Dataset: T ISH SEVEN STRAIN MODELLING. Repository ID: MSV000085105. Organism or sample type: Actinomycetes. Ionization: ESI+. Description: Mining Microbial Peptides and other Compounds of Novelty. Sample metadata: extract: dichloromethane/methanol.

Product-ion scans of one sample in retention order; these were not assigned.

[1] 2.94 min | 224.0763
182.030 , 100
159.014 , 59
201.061 , 51
199.045 , 49
139.983 , 39
116.966 , 36
183.050 , 24
181.034 , 22
156.998 , 15
211.056 , 9
138.987 , 5
165.055 , 5

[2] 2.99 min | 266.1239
243.108 , 100
225.097 , 26
241.092 , 21
223.081 , 11
201.061 , 9
253.103 , 7

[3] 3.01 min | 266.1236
243.107 , 100
225.097 , 24
241.092 , 21
223.081 , 12
201.061 , 9
253.103 , 7

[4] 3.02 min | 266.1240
243.107 , 100
225.096 , 25
241.092 , 21
223.081 , 11
201.060 , 9
253.103 , 7

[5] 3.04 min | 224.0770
182.030 , 100
159.013 , 58
199.045 , 53
201.061 , 48
116.966 , 38
139.982 , 38
183.050 , 25
181.034 , 23
156.998 , 16
211.056 , 9
165.055 , 5
138.987 , 5
121.972 , 3

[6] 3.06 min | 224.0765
182.029 , 100
159.013 , 54
199.045 , 45
201.060 , 45
139.982 , 38
116.966 , 36
183.050 , 25
181.034 , 23
156.998 , 15
211.056 , 9
165.055 , 5
138.986 , 4
197.029 , 3

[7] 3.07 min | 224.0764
182.029 , 100
159.013 , 56
201.060 , 54
199.045 , 47
139.982 , 40
116.966 , 40
183.050 , 26
181.034 , 25
156.998 , 15
211.056 , 9
138.987 , 4
165.055 , 4
121.971 , 3

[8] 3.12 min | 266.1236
243.107 , 100
225.097 , 26
241.092 , 21
223.081 , 11
201.060 , 9
253.103 , 7

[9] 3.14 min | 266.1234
243.107 , 100
225.096 , 26
241.091 , 23
223.081 , 12
201.060 , 9
253.102 , 7

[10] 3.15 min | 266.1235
243.106 , 100
225.096 , 27
241.091 , 22
223.080 , 12
201.059 , 10
253.102 , 8

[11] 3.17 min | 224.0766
182.029 , 100
159.013 , 56
199.045 , 52
201.060 , 48
139.982 , 41
116.966 , 35
183.050 , 26
181.034 , 25
156.998 , 13
211.056 , 8
138.987 , 4
197.029 , 3
121.972 , 3
165.055 , 3

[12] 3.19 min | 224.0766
182.029 , 100
159.013 , 56
201.060 , 47
199.044 , 47
116.966 , 37
139.982 , 37
181.034 , 26
183.049 , 24
156.998 , 14
211.055 , 7
165.055 , 5
138.986 , 4
121.972 , 3

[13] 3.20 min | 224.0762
182.029 , 100
159.013 , 54
199.044 , 47
201.060 , 46
116.966 , 37
139.982 , 37
183.049 , 26
181.034 , 22
156.998 , 14
211.055 , 8
165.055 , 5
138.987 , 4
121.971 , 3

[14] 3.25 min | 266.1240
243.107 , 100
225.097 , 25
241.092 , 22
223.081 , 11
201.061 , 9
253.103 , 7

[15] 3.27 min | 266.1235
243.108 , 100
225.097 , 26
241.092 , 21
223.081 , 11
201.061 , 9
253.103 , 7

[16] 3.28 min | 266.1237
243.107 , 100
225.096 , 25
241.092 , 22
223.081 , 11
201.060 , 9
253.103 , 7

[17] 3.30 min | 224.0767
182.030 , 100
159.014 , 51
199.045 , 50
201.061 , 48
139.983 , 39
116.966 , 35
183.050 , 25
181.034 , 23
156.998 , 13
211.056 , 8
165.055 , 6
138.987 , 5
121.972 , 3

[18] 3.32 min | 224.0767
182.029 , 100
159.013 , 57
201.060 , 50
199.044 , 48
139.982 , 40
116.966 , 34
183.049 , 25
181.034 , 25
156.997 , 14
211.055 , 9
165.055 , 6
138.987 , 4
121.971 , 4
197.029 , 3

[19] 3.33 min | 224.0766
182.029 , 100
159.013 , 55
201.060 , 50
199.044 , 46
139.982 , 40
116.966 , 38
181.034 , 29
183.049 , 25
156.997 , 12
211.055 , 8
165.054 , 7
138.987 , 4
197.029 , 3

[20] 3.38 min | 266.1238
243.107 , 100
225.097 , 27
241.092 , 20
223.081 , 10
201.061 , 9
253.103 , 7

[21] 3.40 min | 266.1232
243.108 , 100
225.097 , 25
241.092 , 22
223.081 , 12
201.061 , 9
253.103 , 6

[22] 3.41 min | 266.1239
243.107 , 100
225.096 , 25
241.092 , 22
223.081 , 11
201.060 , 9
253.103 , 8

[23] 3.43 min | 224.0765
182.029 , 100
159.013 , 60
199.045 , 52
201.060 , 50
139.982 , 41
116.966 , 39
181.034 , 26
183.049 , 23
156.998 , 15
211.056 , 10
165.055 , 6
138.987 , 5
179.018 , 4
197.029 , 3

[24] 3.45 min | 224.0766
182.029 , 100
159.013 , 59
201.060 , 53
199.045 , 51
139.982 , 40
116.966 , 39
181.034 , 28
183.050 , 28
156.998 , 17
211.055 , 9
165.055 , 5
138.987 , 4
121.972 , 3
197.029 , 3

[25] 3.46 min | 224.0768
182.029 , 100
159.013 , 58
201.060 , 50
199.045 , 49
116.966 , 41
139.982 , 39
181.034 , 25
183.050 , 24
156.998 , 16
211.055 , 7
165.055 , 6
138.987 , 6
121.972 , 3

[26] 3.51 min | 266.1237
243.107 , 100
225.097 , 25
241.092 , 20
223.081 , 10
201.060 , 9
253.103 , 6
206.977 , 4

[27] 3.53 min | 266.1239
243.108 , 100
225.098 , 26
241.093 , 20
223.082 , 11
201.061 , 9
253.104 , 7
206.978 , 4

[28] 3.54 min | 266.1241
243.107 , 100
225.097 , 26
241.092 , 23
223.081 , 12
201.060 , 10
253.103 , 8

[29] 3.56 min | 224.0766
182.029 , 100
159.013 , 56
201.060 , 51
199.044 , 44
139.982 , 40
116.966 , 37
183.049 , 26
181.034 , 25
156.997 , 13
165.054 , 12
211.055 , 8
138.986 , 5
197.028 , 4
179.018 , 4

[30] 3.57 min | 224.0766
182.030 , 100
159.014 , 59
201.061 , 53
199.045 , 51
139.982 , 41
116.966 , 37
183.050 , 27
181.034 , 26
165.055 , 18
156.998 , 14
211.056 , 10
138.987 , 5
121.065 , 4
197.029 , 4

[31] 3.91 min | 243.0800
156.043 , 100
181.074 , 78
122.000 , 14
140.011 , 5
184.001 , 4
112.052 , 4

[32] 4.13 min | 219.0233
203.143 , 100
125.036 , 83
196.007 , 18
177.996 , 10
143.047 , 5
201.123 , 3

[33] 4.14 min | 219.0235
203.142 , 100
125.036 , 41
196.006 , 11
177.995 , 6
201.123 , 4

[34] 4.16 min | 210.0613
144.998 , 100
187.045 , 74
169.034 , 35
167.019 , 31
185.029 , 29
126.987 , 20
168.014 , 14
197.040 , 6

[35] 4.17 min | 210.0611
144.998 , 100
187.045 , 68
169.035 , 33
185.030 , 31
167.019 , 30
126.988 , 21
168.014 , 16
197.041 , 6

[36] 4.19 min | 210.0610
144.998 , 100
187.044 , 73
169.034 , 36
167.018 , 30
185.029 , 30
126.987 , 21
168.014 , 14
197.040 , 6
168.998 , 4

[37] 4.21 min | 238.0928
215.077 , 100
213.061 , 27
197.066 , 25
173.029 , 25
195.050 , 17
130.982 , 11
220.109 , 8
225.072 , 7
192.066 , 5
196.045 , 4

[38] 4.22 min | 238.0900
215.076 , 100
213.061 , 31
173.029 , 28
197.065 , 27
195.050 , 16
130.982 , 10
220.109 , 8
225.072 , 6
196.045 , 5
192.066 , 5
171.014 , 3

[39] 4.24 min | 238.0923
215.076 , 100
213.060 , 27
173.029 , 25
197.065 , 24
195.049 , 17
130.982 , 10
220.108 , 9
225.071 , 8
196.045 , 5
171.013 , 3

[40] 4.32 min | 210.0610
144.998 , 100
187.045 , 83
185.030 , 35
169.035 , 34
167.019 , 34
126.987 , 22
168.014 , 13
197.041 , 7

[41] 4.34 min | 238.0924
215.076 , 100
197.066 , 29
213.061 , 29
173.029 , 26
195.050 , 17
130.982 , 10
220.109 , 9
225.072 , 8
196.045 , 5

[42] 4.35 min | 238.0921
215.075 , 100
213.060 , 25
173.029 , 25
197.065 , 24
195.049 , 17
130.982 , 10
220.108 , 7
225.071 , 7
196.044 , 5

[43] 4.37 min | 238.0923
215.076 , 100
173.029 , 26
197.066 , 25
213.061 , 25
195.050 , 17
130.982 , 9
220.108 , 8
225.072 , 7
196.046 , 5
171.014 , 3

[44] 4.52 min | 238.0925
215.076 , 100
197.065 , 28
213.060 , 28
173.029 , 27
195.050 , 17
130.982 , 10
225.072 , 8
196.045 , 5
171.013 , 3

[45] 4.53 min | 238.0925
215.076 , 100
213.060 , 28
173.029 , 25
197.065 , 23
195.050 , 17
130.982 , 12
225.072 , 7
196.045 , 5
171.013 , 3

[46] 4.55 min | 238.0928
215.076 , 100
213.060 , 30
173.029 , 27
197.065 , 26
195.049 , 18
130.982 , 12
225.071 , 8
196.045 , 6
171.013 , 4

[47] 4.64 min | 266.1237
243.107 , 100
225.097 , 25
241.092 , 22
223.081 , 12
201.060 , 9
253.103 , 6

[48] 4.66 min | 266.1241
243.108 , 100
225.097 , 27
241.092 , 21
223.081 , 11
201.061 , 9
253.103 , 6

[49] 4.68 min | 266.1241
243.107 , 100
225.096 , 29
241.092 , 19
223.081 , 11
201.060 , 10
253.102 , 6

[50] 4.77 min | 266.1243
243.107 , 100
225.097 , 28
241.092 , 21
223.081 , 11
201.060 , 9
253.103 , 6

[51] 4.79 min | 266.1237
243.107 , 100
225.097 , 26
241.092 , 22
223.081 , 11
201.061 , 9
253.103 , 6

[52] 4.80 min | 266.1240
243.107 , 100
225.097 , 26
241.092 , 20
223.081 , 11
201.060 , 9
253.103 , 6

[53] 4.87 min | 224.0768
182.029 , 100
159.013 , 53
201.061 , 44
199.045 , 43
116.966 , 37
139.983 , 36
183.050 , 25
181.034 , 24
206.166 , 17
156.998 , 13
165.055 , 13
140.107 , 9
211.056 , 8
194.165 , 7

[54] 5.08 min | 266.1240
243.107 , 100
225.097 , 26
241.092 , 21
223.081 , 10
201.060 , 9
253.103 , 6
194.166 , 3

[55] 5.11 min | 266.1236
243.107 , 100
225.097 , 25
241.092 , 23
201.060 , 11
223.081 , 11
253.103 , 6

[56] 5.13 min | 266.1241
243.107 , 100
225.097 , 28
241.092 , 23
223.081 , 13
201.060 , 10
253.103 , 6

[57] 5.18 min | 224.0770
182.029 , 100
159.013 , 58
201.060 , 55
199.045 , 54
116.966 , 43
165.055 , 43
139.982 , 40
183.049 , 27
181.034 , 26
156.998 , 18
211.056 , 9
121.065 , 8
121.972 , 4
197.028 , 4

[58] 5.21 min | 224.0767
182.030 , 100
159.014 , 54
199.045 , 49
201.061 , 49
139.982 , 39
116.966 , 36
165.055 , 27
183.050 , 24
181.034 , 23
156.998 , 16
211.056 , 10
121.065 , 5
138.988 , 4

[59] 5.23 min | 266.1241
243.108 , 100
225.097 , 26
241.092 , 22
223.081 , 10
201.061 , 9
253.103 , 8

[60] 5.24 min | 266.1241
243.106 , 100
225.096 , 26
241.091 , 22
223.080 , 12
201.060 , 9
253.102 , 7

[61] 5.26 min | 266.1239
243.107 , 100
225.096 , 27
241.092 , 21
223.081 , 11
201.060 , 9
253.103 , 7

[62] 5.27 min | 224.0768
182.029 , 100
159.013 , 53
201.060 , 47
199.045 , 45
139.982 , 35
116.966 , 35
183.049 , 24
181.034 , 24
156.998 , 13
165.055 , 11
211.055 , 10
138.987 , 5
197.029 , 4

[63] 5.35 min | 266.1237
243.107 , 100
225.097 , 26
241.092 , 21
223.081 , 11
201.060 , 10
253.103 , 7

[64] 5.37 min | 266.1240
243.107 , 100
225.097 , 27
241.092 , 20
223.081 , 11
201.061 , 9
253.103 , 7

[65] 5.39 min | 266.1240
243.108 , 100
225.097 , 25
241.092 , 22
223.082 , 12
201.061 , 8
253.104 , 7

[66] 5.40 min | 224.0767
182.030 , 100
159.014 , 55
201.061 , 50
199.045 , 46
116.966 , 42
139.983 , 38
181.035 , 26
183.050 , 21
156.998 , 17
211.057 , 7
138.987 , 5
179.019 , 4
121.971 , 3
165.055 , 3

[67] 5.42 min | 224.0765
182.030 , 100
159.014 , 56
201.061 , 54
199.045 , 47
139.983 , 40
116.966 , 40
183.050 , 27
181.034 , 23
156.998 , 15
211.056 , 8
138.987 , 4
165.055 , 4
121.972 , 3
179.019 , 3

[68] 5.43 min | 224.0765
182.030 , 100
159.014 , 55
201.061 , 52
199.045 , 46
116.967 , 39
139.983 , 35
183.050 , 26
181.035 , 25
156.998 , 15
211.056 , 8
138.988 , 5
121.971 , 4

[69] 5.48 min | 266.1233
243.108 , 100
225.097 , 26
241.092 , 22
223.081 , 11
201.061 , 9
253.103 , 6

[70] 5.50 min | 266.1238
243.107 , 100
225.097 , 25
241.092 , 22
223.081 , 10
201.060 , 10
253.103 , 7

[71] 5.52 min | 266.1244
243.108 , 100
225.097 , 24
241.092 , 22
223.081 , 11
201.061 , 9
253.103 , 6

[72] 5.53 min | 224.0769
182.029 , 100
159.013 , 51
201.060 , 49
199.045 , 45
139.982 , 35
116.966 , 35
183.050 , 23
181.034 , 22
156.998 , 14
211.056 , 7
138.987 , 4
121.972 , 3

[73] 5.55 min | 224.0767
182.029 , 100
159.013 , 52
199.044 , 51
201.060 , 48
139.982 , 42
116.966 , 36
181.034 , 27
183.050 , 25
156.997 , 14
211.055 , 9
138.987 , 5
197.030 , 4

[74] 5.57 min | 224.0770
182.030 , 100
159.014 , 56
199.045 , 48
201.061 , 48
116.966 , 43
139.983 , 34
181.034 , 25
183.050 , 25
156.998 , 11
211.056 , 8
197.029 , 4
185.029 , 3
138.987 , 3

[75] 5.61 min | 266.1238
243.107 , 100
225.096 , 26
241.092 , 22
223.081 , 12
201.060 , 10
253.103 , 6

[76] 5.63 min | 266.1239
243.107 , 100
225.097 , 25
241.092 , 22
223.081 , 11
201.060 , 9
253.103 , 7

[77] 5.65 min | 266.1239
243.107 , 100
225.097 , 24
241.092 , 20
223.081 , 10
201.060 , 9
253.103 , 7

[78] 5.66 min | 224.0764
182.029 , 100
159.013 , 60
201.060 , 52
199.045 , 51
139.982 , 37
116.966 , 37
181.034 , 24
183.050 , 24
156.998 , 13
211.056 , 8
138.988 , 4
121.971 , 3
197.029 , 3

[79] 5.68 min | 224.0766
182.030 , 100
159.014 , 49
199.045 , 48
201.061 , 47
139.983 , 37
116.966 , 35
183.050 , 25
181.034 , 25
156.998 , 15
211.057 , 8
121.972 , 5
197.030 , 4
179.018 , 4
200.041 , 3

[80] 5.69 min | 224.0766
182.030 , 100
159.014 , 52
201.061 , 51
199.045 , 47
139.983 , 39
116.966 , 34
181.034 , 24
183.050 , 23
156.998 , 13
211.057 , 8
138.987 , 4

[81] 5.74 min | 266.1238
243.108 , 100
225.097 , 27
241.093 , 21
223.082 , 12
201.061 , 9
253.104 , 6
159.014 , 3

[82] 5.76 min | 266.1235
243.107 , 100
225.097 , 26
241.092 , 22
223.081 , 12
201.060 , 8
253.103 , 7

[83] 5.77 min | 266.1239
243.107 , 100
225.097 , 24
241.092 , 21
223.081 , 12
201.060 , 9
253.103 , 6

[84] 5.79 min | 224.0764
182.030 , 100
159.014 , 58
201.061 , 50
199.045 , 48
139.983 , 41
116.966 , 39
181.035 , 26
183.050 , 24
156.998 , 13
211.056 , 9
206.166 , 8
138.987 , 5
197.029 , 4
121.971 , 4

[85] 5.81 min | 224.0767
182.029 , 100
159.013 , 57
201.060 , 51
199.045 , 50
116.966 , 37
139.982 , 36
181.034 , 25
183.050 , 22
156.998 , 15
206.165 , 10
211.057 , 8
194.166 , 5
138.987 , 5
121.972 , 3

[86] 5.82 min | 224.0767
182.029 , 100
159.013 , 54
199.045 , 50
201.060 , 47
116.966 , 40
139.982 , 38
181.034 , 24
183.050 , 24
156.998 , 14
206.165 , 14
211.056 , 8
194.165 , 8
138.987 , 5
197.029 , 3

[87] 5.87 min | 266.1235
243.108 , 100
225.097 , 27
241.092 , 20
223.082 , 11
201.061 , 9
253.104 , 6

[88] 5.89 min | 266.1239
243.107 , 100
225.097 , 25
241.092 , 20
223.081 , 11
201.060 , 10
253.103 , 7

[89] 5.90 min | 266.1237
243.108 , 100
225.097 , 27
241.092 , 21
223.081 , 12
201.061 , 8
253.103 , 6

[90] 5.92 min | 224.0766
182.029 , 100
159.013 , 55
201.060 , 50
199.045 , 47
116.966 , 43
139.982 , 38
183.050 , 26
181.034 , 25
156.998 , 15
211.056 , 9
138.987 , 4
121.971 , 3

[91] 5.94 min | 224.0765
182.030 , 100
159.014 , 55
199.045 , 50
201.061 , 47
139.983 , 41
116.966 , 39
183.050 , 25
181.034 , 21
156.998 , 15
211.057 , 8
138.987 , 3
197.029 , 3
